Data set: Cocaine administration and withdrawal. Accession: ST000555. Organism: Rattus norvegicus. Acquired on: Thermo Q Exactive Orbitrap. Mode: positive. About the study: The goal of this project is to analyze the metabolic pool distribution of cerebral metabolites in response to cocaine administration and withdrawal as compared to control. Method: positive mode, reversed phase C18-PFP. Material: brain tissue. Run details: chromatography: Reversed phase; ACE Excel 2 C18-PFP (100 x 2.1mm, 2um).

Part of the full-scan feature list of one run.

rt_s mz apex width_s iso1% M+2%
266 961.3 8.9e4 3 - -
266 869.7 6.9e4 4 - -
266 484.8 6.4e4 3 - -
266 993.7 4.4e4 4 - -
266 842.9 4.0e4 2 54 -
266 256.1 3.6e4 4 - -
266 218.1 3.5e4 7 - -
266 847.5 3.3e4 6 - -
266 491.7 2.7e4 2 - -
266 204.9 1.1e5 26 - -
266 655.3 1.0e5 2 - -
266 496.0 8.8e4 1 51 -
266 991.0 6.4e4 2 - -
266 828.0 5.9e4 4 - -
266 862.7 5.2e4 3 - -
266 290.2 5.0e4 3 - -
266 983.5 4.8e4 3 - -
266 981.0 4.4e4 10 - -
266 973.7 4.0e4 2 - -
266 852.7 3.9e4 3 - -
266 643.8 3.3e4 2 - -
266 289.2 3.1e4 3 - -
266 649.4 3.0e4 3 - -
266 479.1 3.0e4 3 - -
266 966.1 2.9e4 3 - -
266 291.2 2.8e4 3 - -
266 650.5 2.7e4 3 - -
267 186.9 9.3e4 42 - -
267 875.8 5.5e4 2 74 -
267 775.6 4.8e4 3 47 -
267 670.5 4.0e4 2 - -
267 489.9 3.4e4 2 - -
267 498.2 3.3e4 3 - -
267 840.2 3.3e4 7 - -
267 657.0 3.2e4 3 - -
267 671.5 3.0e4 2 - -
267 778.4 2.8e4 4 62 -
267 845.9 5.6e4 2 52 -
267 508.2 4.8e4 2 39 -
267 502.8 4.2e4 1 - -
267 507.2 3.9e4 2 - -
267 849.1 3.3e4 5 - -
267 770.4 3.3e4 2 - -
267 821.1 3.1e4 7 - -
267 995.7 2.8e4 5 - -
268 669.9 6.2e4 2 - -
268 883.0 5.8e4 2 43 -
268 818.1 4.1e4 4 - -
268 805.7 3.6e4 4 56 -
268 840.9 3.3e4 3 - -
268 777.3 3.0e4 3 - -
268 858.4 3.0e4 5 - -
268 284.1 2.8e4 5 - -
268 807.9 2.7e4 2 - -
268 501.6 2.7e4 3 - -
268 892.4 1.1e5 2 - -
268 247.1 1.0e5 2 - -
268 465.3 9.0e4 2 - -
268 684.6 8.5e4 2 - -
268 804.1 8.0e4 2 - -
268 871.2 7.2e4 4 73 -
268 809.1 7.2e4 2 - -
268 956.1 7.0e4 2 20 -
268 865.4 6.2e4 3 65 -
268 900.3 5.9e4 2 - -
268 788.1 4.9e4 4 54 -
268 885.2 4.3e4 2 - -
268 783.5 4.3e4 2 - -
268 859.2 3.7e4 3 - -
268 772.0 3.6e4 2 49 -
268 500.7 3.3e4 3 - -
268 919.5 3.3e4 3 - -
268 519.5 3.2e4 2 - -
268 967.0 3.2e4 7 - -
268 702.4 2.9e4 2 - -
268 686.2 2.9e4 2 - -
268 937.5 2.9e4 3 - -
268 919.9 1.1e5 2 - -
268 797.9 9.1e4 2 - -
268 798.7 9.1e4 1 - -
268 962.2 8.2e4 2 - -
268 449.2 6.4e4 3 - -
268 450.3 5.4e4 3 - -
268 815.9 5.3e4 2 - -
268 947.1 5.2e4 2 - -
268 155.1 4.9e4 65 - -
268 765.1 4.6e4 2 59 -
268 914.9 4.5e4 3 - -
268 938.3 4.4e4 3 - -
268 464.6 4.2e4 5 - -
268 389.4 3.8e4 4 - -
268 934.6 3.8e4 2 - -
268 877.7 3.8e4 3 83 -
268 884.7 3.8e4 2 73 -
268 823.7 3.6e4 4 - -
268 845.0 3.5e4 2 - -
268 887.9 3.5e4 3 - -
268 890.0 3.4e4 3 - -
268 797.1 3.3e4 3 - -
268 888.9 3.3e4 5 - -
268 850.1 3.1e4 5 - -
268 906.4 2.9e4 4 - -
268 895.7 2.9e4 6 - -
268 435.2 2.8e4 3 40 -
269 210.2 1.0e5 2 - -
269 529.1 8.3e4 2 - -
269 449.6 6.8e4 2 - -
269 255.1 5.9e4 4 - -
269 207.0 5.2e4 5 - -
269 530.3 5.0e4 3 - -
269 268.2 4.2e4 3 - -
269 838.7 4.0e4 3 - -
269 860.0 4.0e4 4 - -
269 451.1 3.6e4 3 34 -
269 969.2 3.6e4 4 - -
269 232.1 3.4e4 4 - -
269 516.3 3.3e4 2 - -
269 520.6 3.3e4 2 41 -
269 832.9 2.9e4 1 - -
269 340.0 2.9e4 3 - -
269 912.6 2.8e4 4 69 -
269 208.1 9.5e4 3 - -
269 231.2 5.9e4 2 - -
269 810.5 5.2e4 2 - -
269 839.6 4.8e4 6 - -
269 838.5 4.3e4 3 - -
269 881.5 4.3e4 2 - -
269 902.2 3.6e4 2 - -
269 827.3 3.6e4 2 - -
269 433.5 3.5e4 3 - -
269 842.4 3.3e4 2 - -
269 448.5 3.2e4 2 - -
269 511.7 3.1e4 2 - -
269 384.2 3.1e4 4 39 -
269 812.9 2.8e4 5 - -
269 536.1 2.7e4 2 - -
270 540.0 8.4e4 2 - -
270 928.0 6.6e4 4 - -
270 927.0 5.2e4 5 - -
270 930.9 4.7e4 2 - -
270 531.5 4.6e4 2 22 -
270 714.1 3.9e4 2 - -
270 930.1 3.8e4 3 - -
270 522.8 3.4e4 2 - -
270 708.3 3.4e4 2 - -
270 94.3 2.9e4 7 - -
270 267.3 2.8e4 4 - -
270 200.4 9.0e4 3 - -
270 817.5 5.5e4 3 - -
270 958.4 5.2e4 4 - -
270 887.4 3.9e4 3 - -
270 546.6 3.3e4 3 - -
270 979.9 3.2e4 7 - -
270 997.1 2.8e4 4 - -
270 992.6 9.0e4 5 - -
270 868.6 7.6e4 5 - -
270 921.8 7.3e4 1 - -
270 551.2 4.5e4 3 - -
270 728.7 4.0e4 2 - -
270 542.8 3.1e4 1 - -
270 533.8 3.0e4 4 - -
270 886.8 2.9e4 3 - -
271 933.4 6.0e4 2 - -
271 547.0 3.8e4 1 - -
271 971.6 3.7e4 1 - -
271 765.9 3.5e4 2 - -
271 548.8 3.4e4 3 - -
271 994.3 3.1e4 4 - -
271 552.6 3.1e4 3 - -
271 537.8 2.9e4 4 57 -
271 996.3 7.9e4 2 - -
271 562.1 7.5e4 2 43 -
271 331.0 5.2e4 3 - -
271 743.3 4.5e4 2 - -
271 553.6 4.4e4 2 - -
271 557.9 4.1e4 3 - -
271 314.1 3.9e4 3 - -
271 332.0 3.2e4 3 - -
272 823.7 4.8e4 4 - -
272 564.5 3.7e4 3 - -
272 239.1 3.4e4 6 - -
272 936.4 3.4e4 2 - -
272 573.1 5.8e4 2 41 -
272 894.9 4.5e4 3 - -
272 890.6 4.4e4 5 - -
272 948.6 4.4e4 4 - -
272 261.2 4.2e4 2 30 -
272 758.0 4.1e4 2 - -
272 568.6 3.3e4 4 - -
272 86.5 2.9e4 4 - -
272 942.3 2.8e4 4 - -
272 560.1 2.8e4 1 - -
273 987.7 1.2e5 2 - -
273 192.2 1.0e5 2 21 -
273 997.7 7.9e4 3 - -
273 890.0 6.2e4 5 - -
273 584.0 5.8e4 2 - -
273 585.2 5.2e4 2 - -
273 895.6 4.8e4 2 44 -
273 897.4 4.6e4 2 - -
273 575.3 4.2e4 4 - -
273 579.9 3.7e4 3 - -
273 902.6 3.3e4 4 35 -
273 772.1 3.1e4 5 - -
273 340.4 3.1e4 4 38 -
273 923.4 3.0e4 4 - -
273 565.1 2.9e4 4 - -
273 582.2 3.0e4 3 - -
273 907.6 2.8e4 5 74 -
273 963.0 2.8e4 4 - -
274 907.1 8.0e4 3 - -
274 815.3 4.6e4 4 - -
274 590.9 3.9e4 2 - -
274 595.0 3.9e4 2 - -
274 94.6 3.4e4 3 - -
274 915.8 3.1e4 1 44 -
274 867.8 2.8e4 4 - -
274 164.4 4.3e4 4 - -
274 924.0 4.1e4 2 - -
274 607.3 3.5e4 2 - -
274 924.6 3.1e4 5 - -
274 606.1 3.0e4 2 - -
274 862.3 2.8e4 4 - -
274 617.1 3.8e4 2 - -
275 816.4 3.3e4 1 - -
275 951.2 2.8e4 3 - -
275 317.3 3.5e4 2 - -
275 316.2 3.4e4 3 - -
275 831.0 3.3e4 3 - -
275 898.3 3.2e4 3 - -
275 616.8 3.0e4 4 - -
276 223.1 7.7e4 3 - -
276 920.7 5.1e4 4 - -
276 610.8 3.1e4 3 - -
276 209.5 3.0e4 2 - -
276 191.2 2.7e4 5 - -
277 849.5 4.9e4 4 - -
277 200.5 4.2e4 4 - -
277 913.4 3.9e4 5 - -
277 657.9 3.0e4 5 - -
277 206.1 2.8e4 3 - -
277 916.1 3.1e4 3 - -
279 155.2 2.8e4 2 - -
279 550.2 3.1e4 3 - -
279 545.4 2.9e4 4 - -
280 559.5 5.6e4 4 - -
280 568.1 3.3e4 3 - -
281 164.3 2.7e4 2 - -
282 242.3 1.0e5 3 - -
282 580.4 3.3e4 2 - -
282 271.1 3.2e4 4 - -
282 201.0 6.0e4 16 - -
282 198.3 5.3e4 3 - -
282 585.7 3.5e4 3 - -
283 244.1 4.0e4 2 27 -
283 640.6 3.5e4 3 - -
283 188.1 2.8e4 2 - -
284 396.0 1.2e5 1 - -
284 379.3 3.2e4 2 23 -
284 986.2 5.8e4 2 - -
284 205.0 4.6e4 4 - -
284 395.6 3.3e4 3 - -
285 951.8 9.9e4 2 - -
285 860.0 9.0e4 3 - -
285 935.3 7.8e4 4 - -
286 862.2 1.1e5 4 - -
286 228.3 5.9e4 2 21 -
286 927.9 3.7e4 4 - -
286 200.1 3.7e4 5 - -
287 155.1 3.0e4 6 - -
288 893.6 3.3e4 3 - -
288 179.3 3.2e4 4 - -
288 194.7 3.2e4 7 - -
288 207.0 2.8e4 2 - -
288 876.4 8.5e4 5 - -
288 173.0 3.2e4 7 - -
289 856.2 1.1e5 3 - -
289 986.8 1.1e5 3 - -
289 867.4 1.0e5 2 - -
289 835.3 1.0e5 2 - -
289 910.8 9.9e4 2 - -
289 977.5 9.5e4 3 - -
289 885.1 9.4e4 1 - -
289 840.2 6.3e4 4 - -
289 868.4 1.3e5 2 - -
289 896.4 1.2e5 2 - -
289 987.5 1.1e5 3 - -
289 900.6 8.9e4 2 7 -
289 871.9 8.2e4 3 - -
289 890.5 8.2e4 4 - -
289 94.2 2.9e4 12 - -
290 921.9 1.1e5 4 - -
290 913.0 8.0e4 3 - -
290 981.4 6.0e4 5 - -
290 771.6 3.9e4 3 - -
290 843.0 1.2e5 3 - -
290 824.8 1.1e5 5 - -
290 973.6 1.1e5 3 - -
290 828.7 1.1e5 4 - -
290 942.3 9.7e4 4 - -
290 888.3 7.5e4 3 - -
290 874.7 7.4e4 2 - -
290 983.0 6.8e4 5 - -
290 833.3 3.0e4 2 - -
291 926.9 1.3e5 2 - -
291 919.6 1.0e5 2 - -
291 864.4 9.7e4 5 - -
291 928.7 9.3e4 3 - -
291 957.1 8.4e4 4 - -
291 947.1 7.5e4 4 - -
291 721.5 6.7e4 2 - -
291 844.5 5.1e4 4 - -
291 219.3 3.2e4 4 - -
291 964.7 1.1e5 7 - -
291 931.5 1.0e5 2 - -
291 976.5 9.8e4 3 - -
291 899.4 7.8e4 4 - -
291 206.2 4.2e4 3 - -
291 965.4 3.7e4 2 - -
291 951.1 3.3e4 2 - -
292 888.8 9.7e4 3 42 -
292 863.9 9.4e4 2 - -
292 740.1 8.7e4 2 - -
292 760.0 8.5e4 2 - -
292 830.9 6.3e4 3 - -
292 821.9 6.1e4 3 28 -
292 886.9 6.1e4 3 - -
292 942.7 5.9e4 4 - -
292 861.4 4.8e4 4 - -
292 172.3 3.5e4 3 - -
292 937.8 1.1e5 4 - -
292 883.2 6.3e4 3 - -
292 881.7 6.2e4 4 - -
292 95.0 5.3e4 7 - -
292 922.8 4.9e4 7 - -
292 848.2 3.5e4 3 - -
293 823.2 1.2e5 3 - -
293 869.8 9.1e4 3 - -
293 890.9 8.7e4 3 17 -
293 760.4 7.7e4 4 - -
293 979.1 6.4e4 2 99 -
293 857.9 5.6e4 3 66 -
293 753.2 3.5e4 4 - -
293 784.2 3.2e4 2 - -
293 880.3 7.5e4 5 - -
293 777.8 5.9e4 5 - -
293 863.1 5.6e4 2 - -
293 794.9 5.0e4 3 - -
293 854.4 4.7e4 3 - -
293 793.4 4.6e4 3 - -
293 796.2 3.9e4 4 - -
293 800.6 3.6e4 2 - -
293 296.4 3.4e4 4 - -
293 86.5 2.9e4 8 - -
293 812.7 6.6e4 4 - -
293 265.0 6.2e4 3 - -
293 766.6 3.8e4 2 - -
293 782.1 3.8e4 5 - -
293 375.2 3.6e4 4 - -
293 874.6 3.4e4 4 - -
293 376.3 3.0e4 3 - -
293 267.1 2.8e4 4 - -
294 966.2 6.4e4 5 - -
294 837.1 3.8e4 4 - -
294 365.0 3.3e4 2 - -
294 177.0 2.9e4 3 - -
294 292.3 2.8e4 3 - -
294 390.1 2.7e4 2 - -
294 253.1 6.9e4 3 - -
294 293.8 5.4e4 3 - -
294 263.0 4.7e4 4 - -
294 846.9 4.2e4 3 - -
294 840.2 3.3e4 3 - -
294 923.8 3.1e4 4 - -
294 278.8 3.0e4 4 - -
295 852.4 1.1e5 4 - -
295 959.8 6.5e4 2 - -
295 866.2 4.9e4 2 - -
295 969.7 3.8e4 4 - -
295 920.8 3.0e4 2 - -
295 768.8 2.7e4 3 - -
295 269.3 2.7e4 3 - -
295 938.0 7.3e4 3 - -
295 415.3 4.1e4 2 - -
295 270.1 3.7e4 3 - -
295 820.2 3.4e4 3 - -
295 829.7 3.4e4 3 - -
296 851.6 6.8e4 2 - -
296 904.2 6.0e4 3 - -
296 844.6 4.4e4 3 - -
296 988.8 3.9e4 4 - -
296 993.8 3.5e4 4 - -
296 811.3 3.1e4 2 - -
296 812.0 2.9e4 2 - -
296 475.4 2.9e4 4 - -
297 272.2 4.6e4 3 - -
297 819.2 3.3e4 4 - -
297 933.6 3.3e4 4 - -
297 854.1 3.7e4 3 - -
297 781.6 3.1e4 4 - -
